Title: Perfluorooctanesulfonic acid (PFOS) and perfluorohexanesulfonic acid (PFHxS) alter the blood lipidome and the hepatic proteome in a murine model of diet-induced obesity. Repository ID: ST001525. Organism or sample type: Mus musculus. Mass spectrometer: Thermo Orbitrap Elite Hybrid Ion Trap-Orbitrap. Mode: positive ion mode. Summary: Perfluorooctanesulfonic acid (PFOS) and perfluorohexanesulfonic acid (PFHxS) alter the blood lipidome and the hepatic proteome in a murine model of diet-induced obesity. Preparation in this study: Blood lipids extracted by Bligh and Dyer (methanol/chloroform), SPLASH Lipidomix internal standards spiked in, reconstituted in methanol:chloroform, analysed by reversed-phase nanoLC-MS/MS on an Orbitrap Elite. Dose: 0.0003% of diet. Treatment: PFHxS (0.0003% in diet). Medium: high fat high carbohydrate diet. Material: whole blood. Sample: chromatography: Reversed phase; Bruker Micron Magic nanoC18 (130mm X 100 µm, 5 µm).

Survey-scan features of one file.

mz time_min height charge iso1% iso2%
698.888 25.45 8.2e2 - - -
673.316 25.45 6.9e2 2 117 -
671.341 25.47 1.0e3 - - -
480.801 25.47 7.9e2 - - -
776.040 25.51 1.2e3 - - -
660.350 25.51 1.1e3 - - -
743.193 25.51 6.8e2 - - -
652.343 25.55 1.9e3 2 58 -
644.360 25.60 1.0e4 2 71 -
652.873 25.60 9.5e3 2 74 -
655.351 25.60 8.6e3 2 72 -
650.396 25.60 7.0e3 2 60 -
673.348 25.60 1.8e3 2 89 -
703.843 25.60 1.1e3 - - -
693.354 25.60 8.6e2 - - -
444.564 25.62 9.4e2 - - -
706.320 25.62 8.7e2 2 81 -
681.861 25.66 2.4e3 2 46 -
775.706 25.66 6.6e2 - - -
692.852 25.68 1.7e3 - - -
701.365 25.68 1.1e3 2 69 -
684.339 25.68 1.0e3 2 55 -
690.374 25.73 1.6e3 2 56 -
704.345 25.73 7.5e2 - - -
723.880 25.73 7.3e2 - - -
391.209 25.78 1.3e3 - - -
459.240 25.78 6.9e2 - - -
674.887 25.82 6.8e3 2 67 -
674.355 25.82 1.4e3 2 84 -
663.896 25.86 1.1e4 2 66 -
666.373 25.86 5.8e3 2 64 -
672.409 25.86 5.4e3 2 68 -
677.364 25.86 4.7e3 2 59 -
703.874 25.86 1.1e3 - - -
679.352 25.86 6.7e2 - - -
695.863 25.90 1.0e3 - - -
712.388 25.90 9.3e2 2 80 -
706.352 25.90 8.1e2 - - -
725.856 25.93 8.3e2 2 99 -
728.333 25.93 7.5e2 - - -
704.376 25.97 8.9e2 - - -
695.361 26.00 1.6e3 - - -
714.865 26.02 1.1e3 2 78 -
695.426 26.02 9.1e2 - - -
723.378 26.02 8.6e2 - - -
662.295 26.02 7.4e2 2 63 -
688.888 26.04 2.2e3 2 43 -
451.933 26.04 9.4e2 - - -
685.909 26.07 5.9e3 2 74 -
694.422 26.07 3.0e3 2 84 -
700.381 26.07 9.2e2 - - -
473.915 26.07 8.4e2 - - -
677.395 26.09 8.9e3 2 68 -
696.366 26.09 7.7e2 - - -
589.845 26.09 7.0e2 - - -
688.386 26.12 3.3e3 1 29 -
725.888 26.12 1.2e3 - - -
524.827 26.12 8.8e2 - - -
516.314 26.12 8.1e2 - - -
443.141 26.12 7.4e2 - - -
696.900 26.14 4.4e3 2 56 -
702.864 26.14 7.1e2 - - -
699.377 26.16 2.7e3 2 63 -
726.390 26.19 6.8e2 - - -
736.878 26.22 8.4e2 - - -
717.374 26.25 1.4e3 2 85 -
721.892 26.27 8.8e2 - - -
413.077 26.30 1.1e3 - - -
734.401 26.30 9.2e2 2 73 -
466.608 26.30 8.3e2 - - -
699.408 26.32 5.3e3 2 74 -
707.922 26.32 3.3e3 2 76 -
718.913 26.32 2.4e3 2 90 -
716.435 26.32 2.3e3 2 67 -
488.590 26.32 7.6e2 - - -
710.399 26.37 1.7e3 2 75 -
472.284 26.37 6.6e2 - - -
538.327 26.39 8.0e2 - - -
747.901 26.39 6.8e2 - - -
721.390 26.42 1.5e3 1 31 -
730.322 26.42 7.4e2 2 98 -
546.840 26.42 7.3e2 - - -
430.888 26.44 5.4e3 - - -
428.891 26.44 3.0e3 - - -
434.882 26.44 1.9e3 - - -
488.925 26.44 7.6e2 - - -
456.864 26.44 6.8e2 - - -
739.387 26.51 9.8e2 - - -
732.413 26.51 8.4e2 - - -
678.399 26.51 6.6e2 - - -
721.421 26.56 2.7e3 2 85 -
729.935 26.56 1.7e3 2 75 -
371.316 26.56 1.1e3 - - -
481.283 26.56 7.6e2 3 110 -
554.176 26.56 7.1e2 - - -
740.926 26.58 1.4e3 2 79 -
738.448 26.58 1.1e3 2 90 -
743.404 26.58 9.5e2 - - -
503.266 26.58 8.2e2 - - -
568.854 26.62 9.1e2 - - -
